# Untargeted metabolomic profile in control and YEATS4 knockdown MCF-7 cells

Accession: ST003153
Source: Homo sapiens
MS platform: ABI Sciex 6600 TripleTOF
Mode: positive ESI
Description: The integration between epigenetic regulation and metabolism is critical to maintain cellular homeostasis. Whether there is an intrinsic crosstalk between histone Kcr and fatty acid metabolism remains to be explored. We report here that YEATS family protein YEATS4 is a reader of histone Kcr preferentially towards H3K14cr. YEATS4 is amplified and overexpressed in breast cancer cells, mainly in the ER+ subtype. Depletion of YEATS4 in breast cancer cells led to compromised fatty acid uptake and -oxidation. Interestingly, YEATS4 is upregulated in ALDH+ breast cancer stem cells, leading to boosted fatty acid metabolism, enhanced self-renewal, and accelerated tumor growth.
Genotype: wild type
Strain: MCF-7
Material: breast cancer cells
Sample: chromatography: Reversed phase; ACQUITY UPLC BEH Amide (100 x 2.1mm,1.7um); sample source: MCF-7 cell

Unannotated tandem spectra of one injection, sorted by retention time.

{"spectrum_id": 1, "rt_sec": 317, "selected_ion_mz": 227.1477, "peakList": [[44.056, 9], [55.020, 9], [56.051, 9], [70.067, 9], [71.070, 9], [79.057, 18], [84.082, 100], [85.063, 9], [93.074, 9], [95.063, 9], [98.973, 9], [109.054, 9], [136.042, 18], [179.010, 18]]}

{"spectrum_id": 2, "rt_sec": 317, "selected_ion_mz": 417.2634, "peakList": [[70.065, 4], [86.099, 37], [115.089, 3], [156.118, 8], [158.093, 5], [175.124, 27], [197.133, 6], [225.127, 8], [243.144, 3], [271.185, 13], [288.217, 2], [387.254, 2], [399.246, 6], [417.259, 100]]}

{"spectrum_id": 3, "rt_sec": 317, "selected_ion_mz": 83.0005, "peakList": [[40.964, 9], [42.035, 100], [42.959, 21], [50.954, 9], [51.901, 9], [52.936, 9], [56.919, 9], [58.022, 9], [59.012, 9], [62.053, 9], [62.900, 9], [65.034, 9], [66.976, 9], [67.889, 9]]}

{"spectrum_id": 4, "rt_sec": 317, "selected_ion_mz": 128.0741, "peakList": [[41.041, 6], [42.035, 6], [45.017, 5], [47.949, 5], [55.054, 100], [56.048, 6], [65.038, 12], [67.984, 6], [69.034, 6], [82.068, 85], [83.069, 6], [84.088, 6], [86.910, 12], [111.073, 6]]}

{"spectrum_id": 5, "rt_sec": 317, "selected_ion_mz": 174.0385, "peakList": [[41.044, 6], [42.037, 6], [43.018, 12], [58.065, 6], [58.995, 12], [68.053, 6], [69.035, 6], [70.067, 18], [71.049, 6], [82.064, 12], [84.082, 12], [93.072, 12], [101.018, 100], [128.026, 25]]}

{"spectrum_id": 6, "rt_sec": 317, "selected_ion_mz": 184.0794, "peakList": [[45.033, 25], [56.049, 13], [60.084, 10], [60.958, 6], [71.074, 29], [80.976, 6], [83.000, 44], [86.099, 100], [98.986, 47], [101.014, 13], [111.007, 42], [121.046, 20], [125.005, 97], [149.037, 43]]}

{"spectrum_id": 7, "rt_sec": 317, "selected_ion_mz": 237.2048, "peakList": [[48.913, 11], [58.999, 11], [67.043, 11], [72.906, 11], [80.051, 11], [82.996, 11], [86.034, 11], [88.024, 11], [97.056, 11], [98.997, 11], [106.053, 11], [108.045, 22], [118.069, 22], [125.079, 100]]}

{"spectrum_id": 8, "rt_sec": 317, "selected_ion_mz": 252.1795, "peakList": [[43.970, 25], [50.978, 25], [59.052, 50], [73.032, 25], [84.043, 50], [87.049, 25], [99.057, 25], [101.066, 50], [111.042, 25], [113.033, 25], [115.109, 25], [122.060, 25], [234.053, 50], [252.183, 100]]}

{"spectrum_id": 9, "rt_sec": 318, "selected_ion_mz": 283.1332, "peakList": [[55.983, 20], [57.070, 20], [78.968, 20], [81.046, 40], [91.053, 20], [98.970, 20], [114.938, 20], [122.076, 100], [123.087, 40], [144.048, 60], [151.183, 40], [189.020, 40], [247.869, 40], [248.093, 40]]}

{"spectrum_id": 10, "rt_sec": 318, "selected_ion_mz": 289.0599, "peakList": [[46.066, 9], [54.913, 9], [86.097, 79], [112.023, 46], [116.020, 18], [128.110, 37], [140.020, 82], [158.029, 37], [168.015, 18], [186.031, 100], [197.046, 37], [214.022, 18], [215.059, 27], [243.054, 46]]}

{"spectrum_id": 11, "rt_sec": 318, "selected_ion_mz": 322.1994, "peakList": [[60.057, 13], [62.061, 13], [70.067, 100], [86.096, 26], [89.006, 13], [112.093, 13], [130.095, 13], [175.126, 40], [175.992, 13], [186.035, 40], [190.096, 13], [196.902, 13], [203.927, 13], [262.166, 26]]}

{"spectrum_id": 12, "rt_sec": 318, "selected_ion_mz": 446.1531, "peakList": [[70.068, 14], [106.927, 14], [116.074, 28], [117.080, 14], [118.084, 14], [151.043, 14], [160.897, 14], [175.150, 14], [193.119, 14], [244.856, 14], [275.824, 14], [296.819, 14], [341.032, 28], [446.158, 100]]}

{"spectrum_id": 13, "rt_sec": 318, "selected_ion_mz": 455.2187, "peakList": [[72.082, 20], [75.056, 20], [84.964, 20], [130.125, 20], [131.015, 20], [138.168, 20], [139.064, 20], [167.020, 20], [180.958, 20], [195.073, 20], [233.071, 40], [395.193, 40], [446.152, 60], [455.221, 100]]}

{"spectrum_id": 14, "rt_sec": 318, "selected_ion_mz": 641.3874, "peakList": [[99.073, 8], [127.043, 8], [182.977, 8], [245.990, 8], [285.152, 8], [308.752, 8], [324.921, 8], [354.201, 25], [425.267, 17], [453.269, 25], [473.877, 17], [524.318, 25], [623.392, 17], [641.395, 100]]}

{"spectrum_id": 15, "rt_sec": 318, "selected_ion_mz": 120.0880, "peakList": [[43.019, 9], [44.050, 2], [45.060, 3], [57.894, 2], [58.068, 78], [59.076, 62], [60.083, 14], [61.029, 2], [74.099, 2], [102.095, 100]]}

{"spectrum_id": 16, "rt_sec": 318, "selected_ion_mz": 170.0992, "peakList": [[56.051, 13], [57.077, 13], [58.067, 32], [68.051, 13], [81.046, 13], [83.062, 67], [84.084, 26], [96.077, 19], [100.077, 19], [102.093, 44], [109.079, 19], [124.089, 74], [128.075, 100], [135.066, 26]]}

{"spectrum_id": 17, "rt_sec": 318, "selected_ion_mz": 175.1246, "peakList": [[58.066, 4], [58.997, 4], [60.059, 7], [70.066, 100], [71.051, 4], [72.084, 6], [84.044, 4], [86.010, 4], [91.056, 4], [116.074, 4], [130.103, 7], [170.130, 7]]}

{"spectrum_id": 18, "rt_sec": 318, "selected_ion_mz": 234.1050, "peakList": [[45.036, 28], [70.064, 42], [83.053, 28], [84.048, 42], [101.061, 42], [111.047, 100], [114.060, 28], [116.076, 28], [123.059, 28], [130.056, 28], [151.863, 57], [152.081, 42], [155.077, 57], [207.878, 42]]}

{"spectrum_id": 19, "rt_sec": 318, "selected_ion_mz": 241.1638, "peakList": [[58.066, 12], [70.067, 2], [71.953, 2], [81.048, 2], [84.084, 5], [98.978, 100], [116.074, 2], [116.986, 2], [128.110, 3], [168.109, 2], [196.105, 11], [196.978, 2], [213.991, 3], [241.165, 68]]}

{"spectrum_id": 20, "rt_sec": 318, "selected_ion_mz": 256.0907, "peakList": [[43.019, 6], [57.071, 6], [58.067, 13], [60.081, 13], [75.026, 6], [80.050, 6], [81.049, 6], [89.062, 13], [93.906, 6], [98.976, 25], [109.099, 6], [111.074, 13], [124.042, 100], [241.163, 19]]}

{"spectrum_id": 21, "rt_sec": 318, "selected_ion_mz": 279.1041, "peakList": [[57.072, 13], [149.029, 100], [201.054, 11]]}

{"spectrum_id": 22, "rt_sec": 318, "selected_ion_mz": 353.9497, "peakList": [[58.067, 7], [62.933, 15], [95.058, 7], [104.076, 15], [119.898, 7], [149.029, 59], [201.064, 15], [285.912, 100], [312.918, 37], [313.923, 30], [330.938, 15], [331.923, 15], [340.929, 46], [341.934, 37]]}

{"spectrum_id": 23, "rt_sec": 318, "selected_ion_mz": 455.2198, "peakList": [[157.865, 33], [166.094, 33], [223.107, 33], [224.032, 33], [256.304, 33], [285.910, 33], [299.109, 33], [316.868, 33], [331.163, 33], [331.879, 33], [340.937, 33], [341.939, 33], [395.185, 67], [455.216, 100]]}

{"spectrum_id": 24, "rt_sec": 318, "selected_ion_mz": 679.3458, "peakList": [[70.903, 9], [83.900, 9], [173.209, 9], [174.086, 9], [197.999, 9], [258.019, 9], [301.943, 9], [308.099, 9], [415.035, 9], [438.091, 9], [455.207, 9], [506.823, 9], [558.775, 9], [679.349, 100]]}

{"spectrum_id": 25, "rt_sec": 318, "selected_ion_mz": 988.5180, "peakList": [[434.510, 1], [679.352, 1], [988.523, 100]]}

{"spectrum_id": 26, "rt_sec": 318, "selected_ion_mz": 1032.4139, "peakList": [[428.074, 3], [525.391, 8], [790.289, 3], [988.527, 100], [1032.412, 54]]}

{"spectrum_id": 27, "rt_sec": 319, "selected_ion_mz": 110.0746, "peakList": [[40.028, 86], [41.927, 86], [42.935, 86], [48.984, 86], [52.074, 86], [55.948, 100], [56.052, 100], [57.024, 86], [60.961, 86], [61.899, 86], [74.028, 100], [79.953, 100], [83.058, 100], [101.035, 100]]}

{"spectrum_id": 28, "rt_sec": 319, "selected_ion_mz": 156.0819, "peakList": [[43.028, 2], [54.038, 2], [56.050, 15], [56.966, 10], [66.034, 7], [69.047, 5], [72.083, 10], [81.052, 5], [82.054, 34], [83.064, 72], [85.081, 5], [93.049, 52], [95.064, 12], [110.073, 100]]}

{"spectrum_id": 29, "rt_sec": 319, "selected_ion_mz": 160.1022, "peakList": [[56.051, 5], [58.999, 5], [68.050, 10], [70.066, 10], [72.082, 8], [80.053, 5], [81.059, 5], [82.066, 5], [83.060, 5], [86.004, 13], [93.046, 8], [100.080, 100], [114.044, 8], [160.101, 10]]}

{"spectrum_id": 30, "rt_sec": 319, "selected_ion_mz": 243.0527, "peakList": [[58.995, 33], [72.082, 33], [82.068, 33], [85.078, 67], [88.053, 33], [89.006, 33], [98.973, 33], [100.078, 100], [100.974, 67], [110.073, 33], [111.083, 33], [124.028, 33], [131.057, 33], [163.083, 67]]}

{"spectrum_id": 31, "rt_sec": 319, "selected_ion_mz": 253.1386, "peakList": [[72.082, 8], [82.880, 8], [83.065, 15], [94.927, 8], [96.089, 8], [110.073, 100], [116.073, 15], [119.085, 8], [124.112, 8], [141.055, 8], [150.065, 8], [152.866, 8], [162.054, 8], [163.043, 8]]}

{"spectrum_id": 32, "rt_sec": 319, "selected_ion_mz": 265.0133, "peakList": [[55.052, 6], [70.069, 11], [81.053, 6], [81.889, 6], [96.867, 6], [122.076, 77], [134.037, 6], [144.050, 17], [158.093, 6], [163.033, 6], [170.069, 6], [196.968, 28], [223.981, 100], [251.989, 11]]}

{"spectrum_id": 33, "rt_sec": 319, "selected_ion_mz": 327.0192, "peakList": [[70.067, 9], [72.046, 26], [77.019, 17], [88.013, 9], [98.986, 100], [116.076, 9], [122.071, 9], [140.093, 9], [155.086, 26], [156.971, 17], [158.171, 9], [165.038, 9], [171.857, 9], [188.080, 9]]}

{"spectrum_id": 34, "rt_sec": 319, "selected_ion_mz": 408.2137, "peakList": [[60.048, 34], [84.046, 68], [98.987, 51], [126.060, 100], [138.061, 68], [144.072, 51], [168.072, 34], [177.045, 34], [186.081, 93], [204.088, 51], [205.128, 68], [225.127, 34], [229.128, 34], [253.128, 34]]}

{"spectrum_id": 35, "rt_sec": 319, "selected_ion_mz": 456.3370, "peakList": [[72.057, 15], [109.848, 15], [133.007, 15], [147.126, 15], [155.093, 15], [176.885, 29], [185.185, 15], [186.001, 15], [187.940, 15], [193.907, 15], [195.073, 15], [206.101, 15], [244.171, 100], [428.051, 29]]}

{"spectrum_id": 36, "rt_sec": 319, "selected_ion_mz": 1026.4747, "peakList": [[41.958, 5], [83.106, 5], [125.117, 5], [136.023, 5], [204.026, 5], [209.218, 5], [219.822, 5], [234.740, 5], [252.288, 5], [327.841, 5], [405.689, 5], [413.671, 5], [985.291, 11], [1026.487, 100]]}

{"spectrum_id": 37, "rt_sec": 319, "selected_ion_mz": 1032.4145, "peakList": [[73.081, 3], [89.078, 3], [100.885, 3], [126.044, 3], [186.026, 3], [200.061, 3], [213.892, 3], [219.967, 3], [347.704, 3], [349.265, 7], [428.063, 7], [525.384, 13], [1026.474, 23], [1032.422, 100]]}

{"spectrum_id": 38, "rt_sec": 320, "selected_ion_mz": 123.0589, "peakList": [[41.029, 6], [42.036, 48], [51.030, 3], [52.022, 3], [53.039, 9], [72.899, 3], [77.037, 3], [78.038, 29], [79.045, 6], [80.050, 100], [82.055, 6], [96.052, 3], [106.072, 3], [123.061, 20]]}

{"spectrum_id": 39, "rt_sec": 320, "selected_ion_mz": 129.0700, "peakList": [[42.035, 17], [43.998, 7], [54.026, 3], [55.054, 3], [56.052, 10], [58.066, 3], [59.062, 7], [66.036, 7], [68.052, 3], [70.031, 7], [80.052, 10], [83.062, 100], [88.042, 7], [100.040, 7]]}

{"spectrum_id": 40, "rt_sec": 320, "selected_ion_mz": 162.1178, "peakList": [[43.019, 50], [56.051, 75], [57.034, 25], [58.069, 25], [60.085, 50], [74.025, 25], [82.057, 25], [83.064, 25], [84.047, 100], [85.029, 50], [97.893, 25], [98.104, 25], [102.094, 100], [103.044, 75]]}

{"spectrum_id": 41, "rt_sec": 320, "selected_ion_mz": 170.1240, "peakList": [[55.056, 2], [58.066, 1], [81.073, 1], [82.066, 1], [83.074, 2], [84.082, 4], [96.071, 1], [97.089, 1], [100.078, 2], [124.089, 3], [128.075, 6], [135.067, 1], [170.122, 100]]}

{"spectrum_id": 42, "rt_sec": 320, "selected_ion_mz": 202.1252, "peakList": [[43.007, 3], [56.053, 11], [58.077, 3], [58.997, 3], [81.074, 3], [83.001, 3], [84.044, 9], [85.030, 3], [91.056, 3], [114.068, 9], [119.075, 6], [128.075, 9], [156.046, 6], [170.124, 100]]}

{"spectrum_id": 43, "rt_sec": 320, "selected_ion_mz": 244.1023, "peakList": [[55.017, 24], [56.967, 12], [77.072, 12], [83.001, 24], [84.046, 24], [93.047, 12], [101.011, 24], [107.049, 12], [110.069, 100], [111.059, 24], [112.055, 12], [114.095, 12], [124.029, 24], [156.081, 24]]}

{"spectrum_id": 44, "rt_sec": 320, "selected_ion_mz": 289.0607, "peakList": [[58.995, 14], [112.025, 82], [116.020, 21], [124.043, 14], [140.022, 64], [158.031, 35], [162.027, 14], [168.015, 14], [169.046, 21], [186.027, 100], [197.049, 14], [214.020, 21], [215.067, 14], [243.048, 82]]}

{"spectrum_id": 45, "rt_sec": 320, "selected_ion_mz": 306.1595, "peakList": [[84.082, 50], [104.056, 50], [110.079, 33], [111.078, 50], [112.025, 66], [124.078, 33], [130.090, 33], [150.058, 50], [158.031, 50], [186.025, 100], [200.096, 33], [214.026, 50], [243.054, 83], [271.104, 33]]}

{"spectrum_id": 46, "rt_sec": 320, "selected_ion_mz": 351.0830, "peakList": [[43.068, 100], [77.112, 100], [119.075, 100], [150.889, 100], [154.963, 100], [195.130, 100], [224.276, 86], [225.036, 86], [226.808, 86], [227.266, 86], [238.950, 100], [243.061, 100], [301.049, 100], [311.852, 100]]}

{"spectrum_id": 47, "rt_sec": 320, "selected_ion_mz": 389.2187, "peakList": [[40.958, 16], [70.067, 100], [70.972, 16], [105.056, 16], [111.047, 16], [112.089, 31], [147.071, 16], [156.088, 16], [169.136, 92], [184.963, 16], [193.086, 31], [197.135, 31], [201.893, 16], [228.129, 16]]}

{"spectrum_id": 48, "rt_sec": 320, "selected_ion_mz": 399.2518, "peakList": [[56.052, 20], [62.922, 20], [70.070, 20], [86.097, 20], [97.031, 40], [102.058, 80], [115.090, 40], [136.067, 80], [250.098, 100], [297.759, 40], [308.856, 40], [312.922, 40], [340.350, 40], [368.196, 40]]}

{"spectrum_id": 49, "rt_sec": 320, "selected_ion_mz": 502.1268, "peakList": [[47.987, 25], [140.023, 50], [155.028, 50], [170.033, 50], [183.030, 50], [212.057, 50], [243.061, 50], [245.078, 75], [258.064, 100], [296.071, 50], [324.050, 75], [399.094, 50], [399.232, 50], [452.988, 50]]}

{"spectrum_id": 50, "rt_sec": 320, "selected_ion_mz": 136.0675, "peakList": [[40.021, 3], [54.000, 3], [55.030, 3], [65.017, 13], [67.033, 5], [82.045, 5], [91.057, 21], [92.025, 48], [93.042, 3], [94.042, 13], [107.052, 5], [109.058, 5], [119.042, 100], [125.030, 3]]}

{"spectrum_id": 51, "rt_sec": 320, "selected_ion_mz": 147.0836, "peakList": [[44.051, 39], [56.050, 14], [60.043, 7], [64.929, 100], [65.038, 11], [83.077, 7], [84.082, 32], [91.056, 24], [101.019, 25], [104.068, 7], [105.956, 11], [119.041, 14], [133.965, 14], [136.067, 11]]}

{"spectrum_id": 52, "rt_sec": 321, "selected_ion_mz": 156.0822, "peakList": [[41.043, 3], [42.032, 3], [56.051, 11], [56.965, 3], [66.034, 3], [68.051, 6], [72.085, 6], [81.046, 17], [82.054, 20], [83.063, 87], [85.082, 5], [93.049, 38], [95.062, 11], [110.074, 100]]}

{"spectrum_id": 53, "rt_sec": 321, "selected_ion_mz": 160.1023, "peakList": [[56.055, 5], [60.085, 5], [70.068, 7], [72.085, 21], [82.071, 5], [83.063, 5], [85.091, 5], [86.006, 10], [87.031, 5], [93.047, 7], [100.078, 100], [110.074, 10], [114.037, 12], [160.101, 10]]}

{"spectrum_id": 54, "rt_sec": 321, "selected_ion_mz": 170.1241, "peakList": [[55.055, 2], [81.073, 1], [83.074, 3], [84.083, 4], [96.073, 1], [97.091, 1], [100.079, 1], [110.074, 1], [124.090, 4], [128.076, 8], [170.122, 100]]}

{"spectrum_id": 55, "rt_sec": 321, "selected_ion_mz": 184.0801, "peakList": [[45.033, 16], [56.050, 8], [60.080, 21], [71.074, 11], [83.000, 23], [86.096, 99], [98.986, 86], [104.109, 12], [111.007, 17], [125.000, 100], [128.072, 10], [149.037, 14], [166.068, 8], [170.120, 86]]}

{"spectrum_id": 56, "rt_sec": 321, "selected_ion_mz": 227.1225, "peakList": [[57.044, 27], [68.050, 9], [81.048, 18], [84.084, 67], [85.028, 36], [86.096, 18], [98.075, 100], [112.049, 18], [122.077, 18], [125.003, 18], [130.053, 100], [149.079, 18], [168.152, 18], [210.101, 18]]}

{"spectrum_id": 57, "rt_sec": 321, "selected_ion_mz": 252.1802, "peakList": [[70.028, 20], [77.041, 40], [82.032, 20], [83.077, 20], [84.084, 20], [86.058, 20], [99.061, 40], [101.065, 40], [108.051, 40], [138.097, 40], [196.964, 40], [223.981, 60], [224.994, 40], [252.183, 100]]}

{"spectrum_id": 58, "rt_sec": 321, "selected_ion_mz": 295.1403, "peakList": [[45.043, 6], [84.056, 3], [93.072, 3], [102.060, 3], [103.062, 3], [104.003, 3], [116.076, 3], [120.083, 100], [122.084, 3], [123.083, 3], [130.053, 3], [156.057, 6], [166.092, 6], [273.319, 6]]}

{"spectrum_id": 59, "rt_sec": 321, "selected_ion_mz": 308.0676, "peakList": [[46.068, 33], [57.034, 67], [76.022, 100], [116.021, 100], [120.084, 67], [123.056, 67], [130.056, 67], [142.036, 67], [144.023, 67], [151.057, 67], [162.029, 67], [187.035, 100], [244.048, 100], [290.186, 67]]}

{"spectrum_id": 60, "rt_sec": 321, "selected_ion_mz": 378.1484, "peakList": [[40.962, 20], [70.064, 40], [76.025, 100], [84.047, 40], [130.055, 40], [135.087, 40], [142.034, 40], [146.069, 100], [162.034, 60], [174.066, 60], [179.110, 60], [223.138, 40], [231.100, 60], [233.074, 40]]}
